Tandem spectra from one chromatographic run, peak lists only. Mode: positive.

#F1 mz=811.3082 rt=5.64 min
strong (>30%): 425.136 426.138
medium (5-30%): 427.142 407.089 427.205 184.070 50.904 404.770 441.205 333.209

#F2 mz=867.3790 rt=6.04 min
strong (>30%): 453.168
medium (5-30%): 455.179 454.182 437.192 605.550 456.170 725.561 220.075 335.226 764.961

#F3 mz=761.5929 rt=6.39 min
strong (>30%): 184.072
medium (5-30%): 320.997 516.989 600.212 104.103 478.836 229.104 461.185 304.868 525.330

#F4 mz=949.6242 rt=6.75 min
strong (>30%): 496.342 497.341
medium (5-30%): 518.319 184.072 534.289 104.108 105.109 497.236 198.093 834.936

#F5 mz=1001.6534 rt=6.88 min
strong (>30%): 522.354 523.358
medium (5-30%): 104.105 544.333 482.358 524.274 184.069 524.359
weak (<5%): 522.486 522.442

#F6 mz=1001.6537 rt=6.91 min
strong (>30%): 522.354 523.354
medium (5-30%): 544.335 545.331 482.356 104.106 184.071 512.173 504.351 485.276

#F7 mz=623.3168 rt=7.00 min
strong (>30%): 283.020 184.074
medium (5-30%): 341.305 324.217 527.254 570.326 293.103 125.055 133.085 277.130

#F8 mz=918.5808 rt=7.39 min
strong (>30%): 546.353 482.321 487.268 483.336 547.350
medium (5-30%): 104.108 341.304 690.327 619.128 465.331

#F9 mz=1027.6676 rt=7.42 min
strong (>30%): 546.352 547.360
medium (5-30%): 487.287 524.371 184.073 577.512 526.415 146.983 104.104 525.375

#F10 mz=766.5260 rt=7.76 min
strong (>30%): 184.073 507.400
medium (5-30%): 589.485 590.478 508.401 164.011 607.493 146.981 178.867 589.560

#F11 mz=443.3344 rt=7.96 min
strong (>30%): 443.334
medium (5-30%): 184.075 163.111 121.101 378.465 369.343 199.023 225.131 104.103 147.020

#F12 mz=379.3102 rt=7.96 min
strong (>30%): 379.310 182.082
medium (5-30%): 264.269 184.073 96.080 336.194 276.922 377.255 107.090 80.947

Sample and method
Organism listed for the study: Homo sapiens
MS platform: maXis
Preparation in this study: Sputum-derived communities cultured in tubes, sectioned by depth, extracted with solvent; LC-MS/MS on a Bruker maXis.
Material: sputum culture section
Title: 3D WinCF Tubes
